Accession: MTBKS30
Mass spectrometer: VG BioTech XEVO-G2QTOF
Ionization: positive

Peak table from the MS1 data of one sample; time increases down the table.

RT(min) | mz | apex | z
6.31 | 128.948 | 1.3e2 | -
6.32 | 566.163 | 1.6e2 | -
6.32 | 197.152 | 1.3e2 | -
6.33 | 709.365 | 4.2e2 | -
6.33 | 219.171 | 2.4e2 | -
6.33 | 689.349 | 2.3e2 | -
6.33 | 616.306 | 1.2e2 | -
6.34 | 526.213 | 3.9e2 | -
6.34 | 186.961 | 1.8e2 | -
6.34 | 143.039 | 1.4e2 | -
6.34 | 523.189 | 1.3e2 | -
6.35 | 1091.334 | 4.8e2 | -
6.35 | 184.987 | 3.2e2 | -
6.39 | 572.252 | 3.5e2 | -
6.39 | 110.022 | 3.3e2 | -
6.39 | 449.109 | 2.5e2 | -
6.39 | 570.234 | 1.5e2 | -
6.39 | 293.210 | 2.2e2 | -
6.39 | 459.307 | 2.2e2 | -
6.39 | 184.980 | 1.8e2 | -
6.39 | 131.534 | 1.2e2 | -
6.40 | 186.983 | 1.4e2 | -
6.40 | 163.037 | 4.3e2 | -
6.40 | 529.203 | 3.8e2 | -
6.40 | 516.265 | 2.8e2 | -
6.40 | 481.220 | 2.7e2 | -
6.40 | 128.952 | 2.7e2 | -
6.40 | 141.986 | 2.0e2 | -
6.40 | 113.014 | 1.3e2 | -
6.41 | 511.198 | 4.1e2 | -
6.41 | 499.234 | 2.1e2 | -
6.41 | 195.993 | 1.5e2 | -
6.42 | 171.139 | 3.0e2 | -
6.42 | 529.216 | 2.3e2 | -
6.42 | 609.159 | 1.6e2 | -
6.42 | 616.296 | 2.0e2 | -
6.42 | 355.101 | 1.9e2 | -
6.42 | 580.331 | 1.8e2 | -
6.43 | 190.957 | 1.5e2 | -
6.43 | 154.990 | 1.4e2 | -
6.43 | 163.038 | 3.7e2 | -
6.43 | 139.987 | 2.8e2 | -
6.43 | 223.989 | 2.8e2 | -
6.43 | 113.017 | 2.2e2 | -
6.43 | 537.199 | 1.9e2 | -
6.43 | 223.171 | 1.8e2 | -
6.43 | 139.113 | 1.8e2 | -
6.43 | 544.303 | 1.8e2 | -
6.43 | 171.147 | 1.4e2 | -
6.43 | 183.138 | 1.3e2 | -
6.44 | 184.985 | 3.7e2 | -
6.44 | 710.237 | 3.3e2 | -
6.44 | 634.307 | 3.3e2 | -
6.44 | 689.318 | 3.2e2 | -
6.44 | 186.952 | 2.5e2 | -
6.44 | 90.505 | 2.1e2 | -
6.44 | 580.320 | 2.1e2 | -
6.44 | 147.930 | 2.0e2 | -
6.44 | 307.167 | 2.0e2 | -
6.44 | 133.102 | 1.7e2 | -
6.44 | 153.127 | 3.1e2 | -
6.44 | 169.977 | 2.8e2 | -
6.44 | 188.957 | 2.4e2 | -
6.44 | 515.231 | 2.2e2 | -
6.44 | 276.624 | 2.1e2 | -
6.44 | 470.195 | 2.2e2 | -
6.44 | 135.117 | 1.8e2 | -
6.44 | 297.627 | 1.6e2 | -
6.44 | 531.203 | 1.4e2 | -
6.45 | 654.280 | 3.5e2 | -
6.45 | 580.340 | 1.4e2 | -
6.45 | 401.218 | 1.4e2 | -
6.45 | 171.151 | 1.3e2 | -
6.45 | 453.269 | 2.0e2 | -
6.45 | 125.058 | 1.7e2 | -
6.45 | 672.263 | 1.6e2 | -
6.46 | 517.223 | 3.6e2 | -
6.46 | 407.301 | 2.1e2 | -
6.46 | 527.201 | 1.5e2 | -
6.47 | 246.154 | 2.3e2 | -
6.48 | 691.352 | 4.2e2 | -
6.48 | 405.146 | 2.2e2 | -
6.48 | 547.207 | 2.1e2 | -
6.49 | 419.261 | 1.7e2 | -
6.49 | 199.171 | 1.4e2 | -
6.49 | 591.237 | 1.3e2 | -
6.50 | 541.209 | 1.7e2 | -
6.50 | 408.299 | 1.6e2 | -
6.53 | 111.521 | 3.4e2 | -
6.53 | 154.987 | 1.4e2 | -
6.53 | 449.110 | 2.2e2 | -
6.53 | 110.018 | 2.2e2 | -
6.53 | 547.201 | 2.2e2 | -
6.54 | 186.956 | 2.5e2 | -
6.55 | 158.003 | 4.4e2 | -
6.55 | 529.201 | 2.6e2 | -
6.55 | 149.932 | 1.8e2 | -
6.55 | 565.238 | 1.4e2 | -
6.56 | 149.929 | 1.7e2 | -
6.56 | 141.983 | 1.7e2 | -
6.56 | 102.034 | 1.4e2 | -
6.56 | 109.520 | 1.3e2 | -
6.57 | 186.961 | 1.6e2 | -
6.57 | 169.973 | 2.9e2 | -
6.57 | 156.989 | 2.0e2 | -
6.57 | 112.519 | 1.5e2 | -
6.57 | 295.227 | 2.3e2 | -
6.57 | 223.988 | 1.8e2 | -
6.57 | 190.955 | 1.6e2 | -
6.57 | 160.097 | 1.6e2 | -
6.58 | 153.129 | 3.2e2 | -
6.58 | 182.960 | 1.9e2 | -
6.58 | 195.992 | 1.3e2 | -
6.58 | 90.507 | 2.1e2 | -
6.58 | 355.102 | 1.8e2 | -
6.59 | 185.154 | 1.7e2 | -
6.59 | 197.155 | 1.6e2 | -
6.59 | 139.112 | 1.6e2 | -
6.59 | 618.305 | 1.4e2 | -
6.59 | 609.178 | 1.3e2 | -
6.59 | 297.221 | 2.3e2 | -
6.59 | 199.169 | 1.6e2 | -
6.60 | 707.369 | 1.9e2 | -
6.60 | 423.293 | 1.6e2 | -
6.60 | 112.518 | 1.5e2 | -
6.62 | 529.228 | 3.8e2 | -
6.62 | 449.186 | 3.5e2 | -
6.62 | 565.135 | 3.1e2 | -
6.62 | 449.120 | 1.9e2 | -
6.62 | 551.167 | 1.8e2 | -
6.63 | 304.573 | 3.0e2 | -
6.63 | 491.171 | 2.7e2 | -
6.63 | 324.097 | 2.7e2 | -
6.63 | 569.219 | 2.6e2 | -
6.63 | 475.164 | 1.7e2 | -
6.63 | 188.961 | 1.4e2 | -
6.64 | 556.252 | 4.7e2 | -
6.64 | 550.152 | 3.3e2 | -
6.64 | 332.087 | 3.2e2 | -
6.64 | 326.088 | 3.1e2 | -
6.64 | 530.193 | 2.8e2 | -
6.64 | 186.958 | 2.4e2 | -
6.64 | 91.504 | 1.9e2 | -
6.64 | 239.167 | 1.3e2 | -
6.68 | 836.416 | 1.7e2 | -
6.69 | 421.235 | 1.8e2 | -
6.69 | 171.143 | 1.8e2 | -
6.71 | 449.102 | 2.0e2 | -
6.71 | 90.506 | 2.8e2 | -
6.71 | 128.950 | 2.1e2 | -
6.71 | 112.520 | 1.6e2 | -
6.72 | 295.223 | 2.1e2 | -
6.72 | 513.217 | 1.4e2 | -
6.72 | 188.957 | 1.3e2 | -
6.73 | 184.984 | 1.9e2 | -
6.73 | 199.985 | 1.6e2 | -
6.73 | 156.987 | 1.8e2 | -
6.73 | 139.110 | 1.6e2 | -
6.74 | 158.965 | 4.5e2 | -
6.74 | 495.200 | 3.9e2 | -
6.74 | 184.987 | 3.4e2 | -
6.74 | 523.213 | 3.2e2 | -
6.74 | 141.982 | 1.5e2 | -
6.75 | 130.006 | 1.9e2 | -
6.75 | 540.227 | 1.7e2 | -
6.75 | 190.958 | 1.4e2 | -
6.75 | 579.192 | 2.8e2 | -
6.75 | 156.991 | 2.3e2 | -
6.76 | 163.035 | 2.4e2 | -
6.76 | 559.258 | 1.6e2 | -
6.76 | 160.095 | 1.3e2 | -
6.76 | 199.988 | 1.2e2 | -
6.76 | 293.215 | 2.0e2 | -
6.76 | 171.144 | 1.9e2 | -
6.76 | 154.990 | 1.6e2 | -
6.77 | 130.009 | 2.3e2 | -
6.77 | 130.968 | 1.7e2 | -
6.77 | 542.230 | 1.6e2 | -
6.77 | 102.013 | 1.8e2 | -
6.77 | 355.096 | 1.6e2 | -
6.77 | 128.953 | 1.6e2 | -
6.77 | 139.112 | 1.5e2 | -
6.77 | 139.987 | 2.6e2 | -
6.77 | 523.201 | 2.1e2 | -
6.77 | 587.280 | 1.5e2 | -
6.77 | 557.247 | 1.3e2 | -
6.78 | 579.178 | 4.6e2 | -
6.78 | 541.228 | 3.9e2 | -
6.78 | 528.201 | 2.1e2 | -
6.78 | 557.264 | 1.3e2 | -
6.78 | 558.251 | 4.6e2 | -
6.78 | 528.191 | 2.4e2 | -
6.79 | 510.194 | 1.9e2 | -
6.79 | 113.017 | 1.6e2 | -
6.79 | 143.039 | 1.3e2 | -
6.79 | 158.983 | 1.3e2 | -
6.79 | 149.022 | 1.3e2 | -
6.79 | 586.278 | 3.1e2 | -
6.79 | 523.214 | 2.8e2 | -
6.79 | 147.931 | 2.2e2 | -
